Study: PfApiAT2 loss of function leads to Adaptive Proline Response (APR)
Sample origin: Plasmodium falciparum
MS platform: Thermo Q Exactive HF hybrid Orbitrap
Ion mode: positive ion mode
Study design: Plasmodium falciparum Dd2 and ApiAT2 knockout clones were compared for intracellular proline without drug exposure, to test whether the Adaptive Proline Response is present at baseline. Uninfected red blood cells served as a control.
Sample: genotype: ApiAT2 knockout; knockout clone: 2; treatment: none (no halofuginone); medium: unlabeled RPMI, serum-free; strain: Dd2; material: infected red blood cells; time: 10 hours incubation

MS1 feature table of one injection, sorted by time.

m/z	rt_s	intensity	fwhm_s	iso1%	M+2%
720.570	849	3.2e5	3	-	-
719.666	849	3.1e5	2	-	-
688.272	849	3.1e5	2	-	-
795.257	849	2.5e5	2	-	-
798.996	849	4.0e5	1	-	-
755.899	849	3.9e5	2	-	-
688.863	849	3.2e5	3	-	-
795.466	849	3.3e5	2	-	-
757.649	850	6.0e5	6	-	-
796.208	850	5.0e5	2	-	-
756.949	850	4.7e5	5	-	-
755.047	850	3.5e5	1	-	-
689.682	850	3.5e5	2	-	-
796.052	850	3.4e5	2	-	-
689.544	850	3.0e5	3	-	-
797.420	850	8.6e5	1	-	-
798.158	850	5.9e5	1	30	-
658.697	850	5.7e5	3	-	-
798.367	850	4.8e5	1	-	-
794.217	850	3.8e5	4	-	-
757.749	850	3.4e5	3	-	-
689.726	850	2.5e5	3	-	-
758.299	850	4.7e5	3	-	-
755.195	850	3.4e5	2	-	-
794.113	850	3.3e5	6	-	-
721.999	850	3.1e5	1	-	-
795.418	850	2.6e5	4	-	-
721.381	851	1.5e6	1	-	-
755.148	851	4.6e5	3	-	-
796.420	851	5.8e5	2	-	-
688.727	851	5.3e5	2	-	-
757.699	851	4.5e5	2	-	-
721.620	851	3.5e5	1	-	-
688.228	851	2.8e5	4	-	-
722.047	851	2.6e5	5	-	-
658.828	851	4.1e5	2	-	-
722.380	852	6.2e5	2	-	-
758.348	852	5.4e5	8	-	-
658.784	852	4.2e5	4	-	-
722.191	852	3.4e5	3	66	-
721.667	852	3.4e5	3	-	-
720.477	852	3.1e5	5	-	-
797.630	852	2.6e5	2	-	-
794.265	852	2.6e5	5	-	-
798.417	852	4.9e5	2	-	-
794.520	852	4.4e5	3	-	-
798.579	852	3.8e5	3	-	-
795.313	852	3.4e5	3	-	-
798.001	852	2.5e5	3	-	-
688.317	852	4.6e5	2	-	-
754.496	852	3.8e5	3	-	-
721.047	853	7.6e5	1	-	-
688.364	853	4.8e5	4	-	-
794.049	853	4.7e5	1	-	-
794.159	853	2.7e5	3	-	-
759.247	853	2.4e5	4	-	-
631.417	853	3.4e5	3	-	-
720.331	853	3.1e5	6	-	-
758.147	853	2.9e5	2	-	-
795.365	853	2.9e5	4	-	-
794.683	853	2.6e5	2	-	-
688.775	853	2.5e5	8	-	-
756.347	853	2.9e5	4	-	-
758.548	854	4.4e5	3	31	-
797.579	854	3.5e5	2	-	-
722.379	854	3.5e5	2	-	-
756.650	854	3.7e5	2	-	-
722.286	854	4.6e5	5	-	-
658.524	854	3.9e5	2	-	-
759.497	854	2.6e5	5	-	-
798.105	854	4.9e5	4	-	-
794.573	854	2.8e5	5	-	-
794.465	855	3.6e5	1	-	-
721.524	855	5.3e5	5	-	-
796.369	855	3.7e5	2	-	-
797.423	855	5.1e5	3	-	-
756.398	855	3.7e5	5	-	-
794.054	855	2.5e5	5	-	-
722.094	856	4.2e5	2	83	-
758.599	856	3.3e5	3	-	-
799.367	856	2.8e5	2	-	-
796.419	856	2.7e5	3	-	-
719.189	856	2.5e5	6	-	-
797.470	856	2.5e5	5	-	-
758.298	856	5.4e5	1	-	-
688.820	856	2.6e5	2	-	-
720.568	857	2.8e5	5	-	-
796.840	857	5.8e5	3	35	-
758.349	857	4.4e5	4	46	-
794.788	857	2.6e5	1	-	-
688.591	857	6.8e5	3	25	-
758.398	857	4.8e5	2	-	-
797.946	857	4.8e5	2	-	-
658.740	857	3.1e5	2	-	-
799.470	858	3.8e5	4	-	-
758.247	858	3.7e5	2	39	-
798.473	858	2.9e5	6	-	-
722.145	858	2.7e5	4	-	-
759.449	858	2.6e5	3	-	-
759.997	858	2.6e5	4	-	-
799.417	859	3.1e5	3	-	-
796.099	859	3.1e5	2	-	-
718.854	859	2.7e5	2	-	-
756.291	859	2.6e5	2	-	-
758.097	859	2.4e5	4	-	-
74.096	859	1.0e6	8	-	-
797.419	859	3.8e5	1	-	-
797.526	859	3.7e5	4	-	-
794.735	859	2.5e5	4	-	-
688.317	859	2.8e5	2	-	-
754.496	859	2.7e5	2	82	-
798.941	859	2.6e5	2	-	-
723.141	859	2.5e5	3	-	-
688.682	860	5.7e5	2	-	-
658.523	860	3.1e5	4	-	-
796.209	860	3.0e5	3	-	-
722.188	860	3.0e5	5	-	-
798.052	860	2.9e5	3	-	-
759.348	860	2.9e5	2	-	-
794.267	860	2.6e5	6	-	-
798.422	860	3.5e5	2	-	-
688.363	860	3.7e5	3	-	-
798.263	860	3.7e5	3	-	-
722.333	860	2.7e5	3	-	-
757.500	861	5.4e5	2	53	-
758.399	861	4.5e5	3	-	-
794.312	861	3.8e5	2	-	-
798.002	861	3.3e5	2	-	-
799.313	861	2.8e5	2	-	-
215.089	861	2.7e5	31	-	-
797.946	861	3.7e5	4	-	-
796.262	861	3.4e5	2	-	-
797.421	861	3.7e5	2	-	-
754.347	861	3.0e5	2	-	-
723.568	861	2.6e5	2	-	-
758.298	862	4.0e5	7	-	-
758.498	862	3.9e5	2	47	-
760.095	862	2.5e5	2	-	-
757.499	862	6.4e5	1	-	-
722.236	863	2.5e5	6	110	-
758.645	863	2.5e5	2	-	-
793.418	863	2.7e5	2	-	-
759.397	863	2.9e5	1	-	-
658.609	864	4.2e5	1	-	-
74.096	864	1.3e6	5	-	-
721.524	864	4.3e5	1	-	-
758.199	864	2.9e5	3	-	-
796.316	864	3.1e5	1	-	-
658.655	864	2.9e5	1	-	-
721.618	864	3.5e5	2	-	-
798.422	865	3.1e5	1	-	-
757.999	865	2.8e5	1	-	-
74.096	865	1.5e6	2	-	-
757.548	865	4.4e5	4	-	-
757.099	865	5.5e5	5	-	-
721.049	865	3.3e5	2	46	-
722.430	866	3.3e5	2	-	-
721.520	866	2.4e5	2	-	-
796.840	866	3.3e5	3	-	-
722.474	867	2.8e5	2	-	-
799.418	868	2.5e5	4	-	-
74.096	868	1.4e6	3	-	-
757.599	868	3.1e5	2	-	-
757.500	868	5.6e5	3	-	-
186.213	868	3.7e5	10	-	-
721.572	868	2.8e5	2	-	-
721.190	868	4.6e5	1	-	-
796.313	868	2.7e5	3	-	-
721.143	869	3.6e5	1	-	-
797.264	869	4.7e5	1	-	-
721.382	869	3.3e5	3	-	-
757.399	869	5.9e5	3	-	-
757.449	870	4.1e5	3	-	-
797.368	870	3.3e5	5	-	-
758.349	871	3.7e5	3	-	-
797.999	871	2.7e5	5	-	-
798.156	871	2.8e5	5	-	-
757.550	871	2.7e5	1	-	-
796.999	872	7.5e5	3	-	-
758.099	872	3.1e5	3	-	-
796.262	872	2.5e5	5	-	-
186.213	872	3.4e5	9	-	-
759.397	872	2.5e5	4	-	-
759.199	872	2.4e5	2	-	-
214.080	872	3.4e5	14	-	-
688.500	872	3.0e5	3	-	-
797.369	873	2.7e5	3	-	-
688.820	873	2.5e5	2	-	-
796.893	873	2.5e5	4	-	-
757.149	873	4.3e5	3	-	-
758.247	874	2.5e5	3	-	-
141.958	874	1.1e6	47	-	-
721.524	874	3.3e5	3	-	-
798.050	874	2.7e5	2	-	-
757.498	874	5.4e5	1	-	-
797.052	875	7.6e5	1	-	-
797.104	875	4.5e5	2	-	-
758.347	876	2.7e5	3	-	-
796.841	876	2.9e5	3	-	-
797.417	876	2.6e5	2	-	-
186.213	876	3.3e5	5	-	-
798.157	877	3.4e5	3	-	-
721.144	877	2.7e5	5	-	-
798.104	877	2.6e5	6	-	-
757.149	879	3.9e5	2	53	-
758.299	879	2.7e5	3	-	-
797.210	879	3.8e5	3	42	-
796.785	879	3.2e5	3	-	-
721.381	880	3.6e5	6	-	-
721.190	880	3.1e5	3	-	-
757.400	880	4.5e5	3	24	-
757.049	880	3.1e5	2	-	-
757.500	881	3.5e5	1	-	-
72.081	881	3.2e5	25	-	-
797.317	882	2.9e5	3	-	-
757.299	883	3.7e5	3	-	-
757.449	883	3.5e5	2	-	-
186.213	884	3.9e5	10	-	-
757.199	886	3.4e5	2	54	-
721.333	886	2.7e5	2	-	-
772.505	887	2.9e5	2	-	-
216.096	887	2.5e5	28	-	-
796.946	887	5.2e5	2	-	-
757.349	887	4.9e5	2	-	-
721.428	887	3.4e5	2	-	-
757.400	887	3.2e5	2	70	-
797.052	888	3.7e5	2	-	-
757.199	888	2.8e5	1	-	-
129.139	889	9.7e5	25	-	-
147.168	889	8.0e5	18	-	-
757.499	890	2.9e5	5	-	-
796.260	890	2.6e5	1	-	-
757.300	890	5.2e5	5	-	-
721.286	891	3.6e5	2	-	-
799.263	891	2.5e5	1	-	-
141.958	891	1.1e6	15	-	-
186.213	891	4.5e5	10	-	-
797.209	891	3.6e5	2	-	-
721.237	891	2.4e5	8	-	-
796.999	892	4.4e5	2	-	-
215.089	892	2.8e5	10	-	-
721.191	892	3.0e5	2	-	-
141.958	893	1.4e6	4	6	4
125.986	893	1.1e6	77	-	-
187.218	893	2.6e5	12	-	-
129.139	894	1.2e6	6	-	-
797.050	894	7.1e5	1	-	-
797.104	894	4.9e5	2	-	-
143.997	894	3.4e5	53	-	-
796.948	894	2.8e5	3	-	-
758.297	894	2.7e5	1	-	-
757.250	894	3.4e5	3	-	-
798.156	894	2.6e5	4	-	-
104.107	895	7.1e5	1	-	-
186.213	895	4.8e5	9	-	-
757.149	896	2.6e5	7	-	-
757.099	896	2.9e5	3	-	-
757.350	896	2.8e5	5	-	-
216.096	897	2.5e5	2	-	-
721.286	897	2.8e5	1	-	-
797.211	898	3.4e5	4	-	-
129.139	898	1.3e6	2	-	-
72.081	898	3.7e5	9	-	-
186.213	899	4.7e5	11	-	-
757.249	899	3.3e5	3	-	-
757.350	899	2.7e5	2	-	-
757.300	899	3.1e5	4	-	-
129.139	899	1.2e6	2	-	-
72.081	899	4.0e5	1	-	-
187.218	899	2.7e5	2	-	-
141.958	899	1.2e6	5	-	-
798.368	900	2.5e5	3	-	-
129.139	902	1.3e6	3	-	-
141.958	902	1.2e6	3	-	-
796.998	902	4.8e5	2	-	-
721.191	902	3.2e5	3	-	-
796.892	903	2.6e5	3	-	-
757.500	903	2.8e5	3	-	-
72.081	903	4.0e5	5	-	-
797.155	905	2.5e5	6	-	-
141.958	905	1.2e6	1	-	-
129.139	905	1.3e6	2	-	-
757.399	905	2.5e5	3	-	-
757.350	906	2.7e5	2	-	-
757.300	906	3.9e5	2	-	-
186.213	907	5.1e5	11	-	-
757.200	907	4.2e5	2	-	-
797.053	907	3.1e5	1	-	-
797.104	907	3.0e5	2	-	-
757.450	907	2.8e5	2	-	-
129.139	907	1.6e6	2	-	-
141.958	907	1.4e6	2	-	-
125.986	907	9.7e5	6	-	-
72.081	907	4.4e5	4	-	-
124.087	907	3.1e5	52	-	-
721.238	907	2.9e5	2	-	-
187.218	908	2.5e5	3	-	-
215.089	909	2.7e5	5	-	-
125.986	909	8.1e5	2	-	-
141.958	910	1.2e6	2	-	-
796.947	910	3.2e5	3	-	-
83.060	910	3.3e5	54	-	-
129.139	910	1.3e6	3	-	-
757.400	911	2.5e5	1	-	-
757.300	911	3.1e5	4	-	-
141.958	912	1.4e6	2	3	-
125.986	912	9.6e5	3	-	-
186.213	912	5.6e5	4	-	-
131.162	912	5.9e5	43	-	-
186.213	912	5.1e5	5	-	-
721.333	912	2.7e5	1	-	-
757.251	912	3.0e5	1	-	-
187.218	912	3.0e5	2	-	-
215.089	913	2.8e5	3	-	-
214.079	913	3.8e5	51	-	-
129.139	914	1.6e6	6	-	-
141.958	914	1.3e6	2	6	-
186.213	914	5.4e5	6	-	-
72.081	914	5.0e5	7	-	-
757.399	914	2.6e5	2	-	-
721.382	914	2.9e5	5	-	-
757.350	914	3.5e5	1	-	-
757.449	914	3.2e5	2	-	-
757.100	914	2.9e5	1	-	-
125.986	915	8.8e5	3	-	-
797.104	915	2.8e5	7	43	-
141.958	915	1.2e6	2	6	-
757.150	916	2.9e5	1	-	-
721.287	916	2.8e5	1	-	-
141.958	917	1.2e6	4	-	-
187.218	917	2.8e5	4	-	-
757.401	918	2.6e5	2	-	-
797.158	918	3.1e5	5	-	-
215.089	918	3.0e5	3	-	-
72.081	918	4.3e5	1	-	-
129.139	920	1.5e6	4	-	-
797.264	920	2.5e5	2	-	-
186.214	920	5.2e5	6	-	-
721.191	920	2.6e5	2	-	-
796.895	920	2.8e5	2	-	-
796.947	921	2.8e5	3	-	-
721.241	921	2.5e5	3	-	-
141.958	922	1.3e6	2	-	-
129.139	923	1.3e6	1	-	-
757.300	923	2.9e5	2	58	-
124.087	923	2.8e5	7	-	-
118.065	923	7.0e5	26	-	-
757.497	923	3.0e5	2	-	-
721.334	923	2.7e5	2	-	-
187.218	923	2.6e5	3	-	-
796.948	924	3.3e5	2	-	-
797.105	924	2.6e5	1	-	-
757.249	926	3.2e5	2	-	-
129.139	926	1.5e6	2	-	-
141.958	926	1.4e6	4	-	-
187.218	926	2.5e5	2	-	-
797.210	926	3.2e5	1	-	-
215.089	926	2.8e5	8	-	-
72.081	927	4.7e5	9	-	-
125.986	927	1.1e6	13	-	-
118.086	927	1.0e6	49	-	-
186.213	927	6.3e5	18	-	-
757.399	928	4.0e5	3	-	-
187.218	928	3.0e5	7	-	-
797.104	929	2.8e5	1	-	-
758.498	929	2.5e5	2	-	-
72.081	930	4.7e5	3	-	-
118.086	931	9.8e5	2	-	-
186.214	931	5.5e5	12	7	-
796.946	931	3.5e5	2	-	-
124.087	932	2.7e5	9	-	-
757.349	932	2.9e5	1	-	-
141.958	933	1.5e6	7	-	-
72.081	933	5.3e5	2	-	-
757.299	933	2.6e5	5	-	-
72.081	934	4.6e5	1	-	-
797.051	935	3.5e5	2	-	-
129.139	935	2.0e6	16	-	-
182.985	935	1.5e6	103	-	-
125.986	935	1.3e6	8	-	-
112.112	935	4.8e5	40	8	-
124.087	935	3.4e5	9	-	-
187.218	935	3.1e5	4	-	-
118.086	936	1.1e6	5	-	-
144.982	936	5.9e5	45	-	-
797.000	936	2.5e5	2	-	-
141.958	936	1.8e6	4	-	-
721.287	936	2.4e5	3	-	-
757.199	936	2.8e5	2	-	-
72.081	937	4.5e5	3	-	-
757.249	937	2.6e5	4	-	-
125.986	938	8.6e5	2	6	-
141.958	939	1.6e6	3	4	-
186.213	939	5.3e5	6	-	-
118.086	939	1.1e6	2	-	-
187.218	939	3.0e5	3	-	-
125.986	939	1.2e6	10	-	-
796.946	939	3.4e5	2	-	-
141.958	941	1.4e6	1	-	-
215.089	941	2.9e5	4	-	-
